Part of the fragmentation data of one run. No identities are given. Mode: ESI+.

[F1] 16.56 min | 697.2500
565.378 / 23
567.279 / 37
609.320 / 31
611.772 / 44
613.023 / 39
636.659 / 23
637.417 / 63
638.484 / 38
639.373 / 43
641.458 / 25
653.247 / 43
678.324 / 24
679.390 / 100
680.504 / 66

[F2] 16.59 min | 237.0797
104.051 / 39
109.139 / 6
123.142 / 10
159.112 / 10
177.201 / 21
179.134 / 28
191.203 / 16
194.136 / 6
195.172 / 9
201.136 / 8
209.248 / 7
218.181 / 5
219.091 / 100
220.147 / 16

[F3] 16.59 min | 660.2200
163.061 / 7
164.062 / 2
165.057 / 3
225.058 / 2
237.080 / 91
238.081 / 47
239.077 / 100
240.078 / 23
241.074 / 12
311.098 / 3
312.104 / 2
313.097 / 8

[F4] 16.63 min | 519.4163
389.186 / 16
431.320 / 17
434.057 / 19
435.027 / 26
437.021 / 13
459.152 / 55
460.157 / 23
461.179 / 60
473.461 / 13
483.157 / 13
501.297 / 100
502.235 / 34
510.539 / 18
513.483 / 27

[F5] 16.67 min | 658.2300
133.086 / 2
163.061 / 5
237.080 / 100
238.081 / 31
239.077 / 41
311.098 / 4
313.095 / 4

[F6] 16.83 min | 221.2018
111.145 / 8
113.020 / 6
123.138 / 11
125.126 / 7
147.095 / 9
151.083 / 6
161.144 / 28
161.946 / 6
163.154 / 26
165.085 / 17
177.143 / 9
193.128 / 17
203.201 / 100
204.177 / 29

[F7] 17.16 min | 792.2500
431.198 / 11
445.191 / 13
447.250 / 11
503.111 / 14
504.155 / 21
505.194 / 34
707.102 / 27
729.354 / 13
742.485 / 33
743.356 / 100
757.257 / 22
760.697 / 17
774.544 / 19
783.714 / 23

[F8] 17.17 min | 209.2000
100.131 / 16
111.120 / 5
135.174 / 8
139.134 / 29
149.062 / 57
151.184 / 8
152.132 / 23
163.206 / 6
166.157 / 5
167.050 / 50
167.842 / 3
181.185 / 8
191.130 / 100
192.176 / 15

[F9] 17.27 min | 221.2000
111.148 / 4
121.132 / 4
125.085 / 4
133.095 / 6
135.163 / 4
143.033 / 4
160.979 / 20
161.988 / 7
165.181 / 7
177.164 / 8
179.074 / 10
193.162 / 6
203.102 / 100
204.147 / 16

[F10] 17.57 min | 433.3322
85.077 / 45
99.073 / 22
127.064 / 74
141.098 / 81
148.996 / 24
275.100 / 100
289.246 / 87
293.194 / 29
307.189 / 26
320.956 / 9
322.973 / 11
377.343 / 6
415.273 / 24
416.182 / 22

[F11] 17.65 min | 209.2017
100.133 / 8
113.143 / 5
121.140 / 7
124.027 / 12
135.088 / 6
139.133 / 26
149.036 / 65
151.162 / 17
152.126 / 30
153.132 / 17
167.134 / 40
173.081 / 5
182.186 / 60
191.122 / 100

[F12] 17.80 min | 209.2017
124.109 / 9
127.083 / 4
139.121 / 24
148.978 / 52
151.188 / 8
152.145 / 26
153.087 / 12
163.183 / 5
166.200 / 6
167.083 / 36
177.177 / 4
182.173 / 45
191.130 / 100
192.168 / 16

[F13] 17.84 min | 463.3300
239.082 / 9
251.082 / 26
350.200 / 64
351.208 / 71
363.208 / 10
364.211 / 4
445.323 / 3
463.334 / 100

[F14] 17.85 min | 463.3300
350.216 / 52
351.233 / 100
363.232 / 9
364.351 / 5
445.304 / 11

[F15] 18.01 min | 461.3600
83.117 / 7
85.120 / 39
99.114 / 43
113.131 / 8
141.126 / 78
149.018 / 8
155.127 / 61
289.078 / 100
303.105 / 91
307.169 / 36
321.190 / 27
405.376 / 31
443.238 / 11
452.873 / 5

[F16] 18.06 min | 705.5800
184.074 / 100
185.078 / 27
186.078 / 11

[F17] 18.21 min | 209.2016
124.087 / 9
135.166 / 7
139.168 / 22
149.016 / 62
151.170 / 5
152.110 / 33
153.141 / 12
163.174 / 5
166.150 / 5
167.040 / 41
168.001 / 6
181.193 / 6
191.102 / 100
209.203 / 74

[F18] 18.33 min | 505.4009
305.275 / 5
343.287 / 5
405.399 / 4
417.426 / 4
421.064 / 12
431.138 / 10
445.273 / 22
446.224 / 8
447.266 / 12
469.291 / 5
487.428 / 39
488.365 / 33
496.098 / 7
497.088 / 100

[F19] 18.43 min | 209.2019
100.135 / 22
121.111 / 6
123.130 / 5
135.014 / 7
139.060 / 27
149.035 / 66
151.082 / 11
152.181 / 31
153.152 / 14
163.135 / 4
166.924 / 52
173.134 / 8
182.121 / 67
191.008 / 100

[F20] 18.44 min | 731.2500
163.061 / 3
184.074 / 100
185.078 / 14
237.080 / 60
238.081 / 22
311.099 / 3

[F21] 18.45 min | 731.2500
184.064 / 14
185.080 / 2
237.083 / 8
238.079 / 4
681.365 / 14
682.224 / 100

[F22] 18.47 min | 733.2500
184.035 / 100
185.038 / 5
237.041 / 5
238.136 / 3
239.040 / 3
682.400 / 3
683.281 / 13
684.168 / 100

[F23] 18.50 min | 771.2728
184.018 / 3
552.479 / 2
587.528 / 4
588.581 / 2
711.467 / 100
712.466 / 49

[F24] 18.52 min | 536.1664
147.066 / 15
149.045 / 43
167.056 / 5
221.085 / 13
223.065 / 9
239.096 / 4
281.052 / 100
299.063 / 60
326.967 / 12
341.019 / 16
344.978 / 15
355.071 / 3
359.030 / 10
415.038 / 48

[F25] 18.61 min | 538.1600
147.066 / 25
149.045 / 70
151.042 / 20
221.085 / 14
281.052 / 88
282.053 / 37
283.049 / 100
299.062 / 56
300.063 / 23
301.060 / 62
328.964 / 16
343.017 / 23
346.975 / 18
417.036 / 87

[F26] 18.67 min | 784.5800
184.020 / 100
185.010 / 27
186.067 / 9
725.689 / 2

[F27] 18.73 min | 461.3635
83.114 / 7
99.100 / 38
113.097 / 8
141.118 / 88
149.041 / 9
155.128 / 65
287.299 / 3
289.079 / 100
303.130 / 93
307.184 / 37
321.221 / 31
401.343 / 4
443.409 / 10
452.886 / 5

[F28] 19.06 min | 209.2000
100.113 / 15
113.074 / 4
124.115 / 10
149.040 / 58
151.118 / 9
152.157 / 33
153.132 / 18
166.175 / 11
167.088 / 45
168.090 / 4
177.143 / 3
181.213 / 9
182.201 / 73
191.062 / 100

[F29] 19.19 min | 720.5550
184.090 / 100
579.578 / 2
597.512 / 9
635.334 / 3
660.475 / 3
662.467 / 3
663.345 / 2
684.996 / 3
702.552 / 6
703.538 / 4

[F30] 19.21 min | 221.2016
133.139 / 11
136.084 / 4
137.145 / 4
147.169 / 4
149.186 / 5
161.160 / 29
162.020 / 11
163.147 / 16
173.077 / 4
175.126 / 16
179.225 / 16
193.224 / 19
203.150 / 100
204.166 / 26

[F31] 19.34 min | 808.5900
184.064 / 100
624.564 / 5
625.604 / 7
628.640 / 8
646.606 / 3
747.809 / 5
748.589 / 36
749.564 / 52

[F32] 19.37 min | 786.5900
184.028 / 100
185.056 / 24
186.023 / 10
727.389 / 5

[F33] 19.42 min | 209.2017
100.122 / 17
111.020 / 3
133.142 / 4
139.053 / 34
149.122 / 62
151.105 / 9
163.111 / 5
166.129 / 8
167.049 / 36
173.198 / 3
177.186 / 6
181.224 / 4
191.096 / 100
206.154 / 3

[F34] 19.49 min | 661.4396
493.252 / 24
549.315 / 83
605.378 / 100
661.440 / 49

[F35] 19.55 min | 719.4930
184.057 / 100
185.093 / 9
607.438 / 5
634.037 / 3
634.991 / 2
659.373 / 6
661.717 / 2
700.828 / 2
701.481 / 5
719.493 / 24

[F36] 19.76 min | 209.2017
113.061 / 5
121.126 / 3
123.102 / 8
124.103 / 18
139.109 / 41
149.071 / 68
151.122 / 5
153.192 / 12
163.174 / 11
166.153 / 14
167.168 / 40
182.203 / 87
191.093 / 100
192.176 / 31

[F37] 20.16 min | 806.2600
163.061 / 3
223.064 / 2
237.080 / 100
238.081 / 27
239.077 / 28
311.099 / 5
312.099 / 2
313.097 / 3

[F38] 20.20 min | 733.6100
184.083 / 100
185.067 / 25
186.055 / 8
714.633 / 5
715.756 / 13

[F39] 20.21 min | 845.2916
478.311 / 37
479.369 / 24
504.311 / 100
505.427 / 28
506.493 / 9
562.322 / 12
588.367 / 18
589.502 / 12
760.704 / 48
774.703 / 31
782.717 / 9
784.702 / 86
785.656 / 36
815.298 / 9

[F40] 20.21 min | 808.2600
146.982 / 6
184.074 / 5
237.080 / 100
238.081 / 46
239.076 / 66
240.078 / 14
241.073 / 5
264.269 / 8
311.098 / 4
313.095 / 6
504.340 / 3
599.501 / 4
603.541 / 3
625.519 / 3

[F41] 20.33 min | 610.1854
147.066 / 5
149.045 / 14
221.085 / 32
239.096 / 8
267.000 / 12
281.052 / 21
285.011 / 20
299.062 / 13
326.967 / 3
344.977 / 3
355.071 / 100
400.986 / 15
415.038 / 11
418.996 / 4

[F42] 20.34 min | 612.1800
149.045 / 20
221.085 / 35
223.081 / 14
267.000 / 10
281.052 / 17
283.050 / 14
285.010 / 19
287.008 / 13
299.063 / 11
355.071 / 61
356.072 / 38
357.069 / 100
402.984 / 19
417.036 / 13

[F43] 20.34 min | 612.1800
221.047 / 5
223.044 / 3
281.054 / 5
283.088 / 4
355.103 / 58
356.106 / 37
357.059 / 100
371.085 / 3
373.142 / 5
579.057 / 11
595.337 / 7

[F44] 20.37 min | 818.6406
184.119 / 17
478.362 / 21
504.321 / 100
633.526 / 19
677.544 / 21
759.611 / 13
760.661 / 87
775.555 / 15
782.596 / 16
783.564 / 12
789.704 / 9
799.752 / 14
800.684 / 18
801.612 / 24

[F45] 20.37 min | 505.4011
124.999 / 28
155.891 / 17
158.846 / 16
163.015 / 33
286.171 / 22
302.154 / 19
341.724 / 20
344.954 / 22
445.271 / 29
446.276 / 100
462.314 / 18

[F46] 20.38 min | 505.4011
343.245 / 7
364.405 / 13
371.180 / 11
444.700 / 10
445.381 / 32
446.410 / 23
447.369 / 21
469.374 / 7
470.400 / 9
483.208 / 11
487.471 / 63
488.392 / 65
496.820 / 100
497.525 / 31

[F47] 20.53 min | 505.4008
121.981 / 26
124.019 / 25
195.146 / 33
213.993 / 27
214.008 / 30
233.265 / 32
278.923 / 32
305.751 / 29
343.198 / 31
439.735 / 27
447.289 / 100
465.196 / 32
466.182 / 31

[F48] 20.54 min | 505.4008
364.432 / 7
425.270 / 6
443.058 / 7
445.155 / 24
447.250 / 47
449.443 / 16
461.064 / 9
462.255 / 9
470.299 / 7
487.341 / 61
488.324 / 41
494.685 / 6
497.068 / 100
499.090 / 5

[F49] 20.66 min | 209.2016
100.104 / 14
113.152 / 3
124.115 / 14
138.160 / 3
149.044 / 58
151.127 / 4
153.156 / 10
167.073 / 41
167.951 / 2
177.138 / 4
182.202 / 71
191.091 / 100
192.164 / 17
206.157 / 3

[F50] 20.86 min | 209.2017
100.085 / 16
113.097 / 6
124.121 / 17
139.105 / 35
148.994 / 47
151.184 / 4
152.148 / 38
153.175 / 15
166.156 / 10
167.074 / 47
168.009 / 5
182.206 / 59
191.153 / 100
192.196 / 18

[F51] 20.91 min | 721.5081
269.320 / 25
439.219 / 24
486.286 / 28
580.928 / 30
605.503 / 31
636.628 / 24
639.073 / 32
661.536 / 100
663.539 / 67
665.459 / 29
678.959 / 54
687.689 / 23
703.571 / 83
704.557 / 30

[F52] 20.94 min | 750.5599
108.997 / 2
125.000 / 4
146.991 / 2
184.074 / 100
185.078 / 18
186.078 / 4
355.129 / 2
431.840 / 2
439.171 / 3
445.049 / 2
471.435 / 2
551.329 / 6
572.895 / 2
607.391 / 3

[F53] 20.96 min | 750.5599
184.124 / 100
185.150 / 23
585.366 / 4
620.283 / 4
625.613 / 8
626.654 / 11
663.573 / 57
664.713 / 8
666.724 / 7
692.417 / 4
706.114 / 4
715.673 / 4
718.419 / 5
732.688 / 13

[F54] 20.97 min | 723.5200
291.312 / 2
599.525 / 10
607.260 / 3
608.584 / 5
610.008 / 2
637.882 / 3
662.614 / 5
663.479 / 60
664.483 / 100
665.464 / 2
681.569 / 2
687.416 / 2
705.379 / 22
706.500 / 15

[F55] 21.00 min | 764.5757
102.128 / 100

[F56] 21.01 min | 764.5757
184.067 / 22
185.172 / 17
378.277 / 28
387.324 / 17
404.325 / 24
663.515 / 100
666.621 / 12
679.245 / 13
704.431 / 12
706.937 / 11
721.870 / 11
745.812 / 21
746.719 / 51
747.746 / 13

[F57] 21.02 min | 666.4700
165.162 / 2
223.225 / 2
294.925 / 2
440.209 / 7
441.211 / 13
442.214 / 8
496.272 / 32
497.274 / 96
498.277 / 100
552.332 / 10
553.336 / 54
554.340 / 90
609.400 / 8
610.402 / 30

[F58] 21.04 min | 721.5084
184.104 / 9
191.120 / 16
288.179 / 12
494.071 / 10
513.243 / 8
551.045 / 9
579.493 / 15
621.172 / 8
625.793 / 3
663.539 / 5
668.374 / 14
705.000 / 17
712.622 / 6
721.517 / 100

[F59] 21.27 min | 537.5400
254.249 / 3
271.276 / 2
281.296 / 40
282.280 / 100
299.307 / 78
310.312 / 4
327.338 / 2
537.539 / 10

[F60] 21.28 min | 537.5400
253.311 / 3
281.324 / 100
282.262 / 17
299.332 / 30
309.349 / 4
519.556 / 11

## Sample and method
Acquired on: LTQ Velos ETD
Study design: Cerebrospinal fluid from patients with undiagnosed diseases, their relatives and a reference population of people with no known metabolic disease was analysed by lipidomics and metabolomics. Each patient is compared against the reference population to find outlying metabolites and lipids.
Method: LC-MS/MS lipidomics, positive mode
Run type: pooled QC
Data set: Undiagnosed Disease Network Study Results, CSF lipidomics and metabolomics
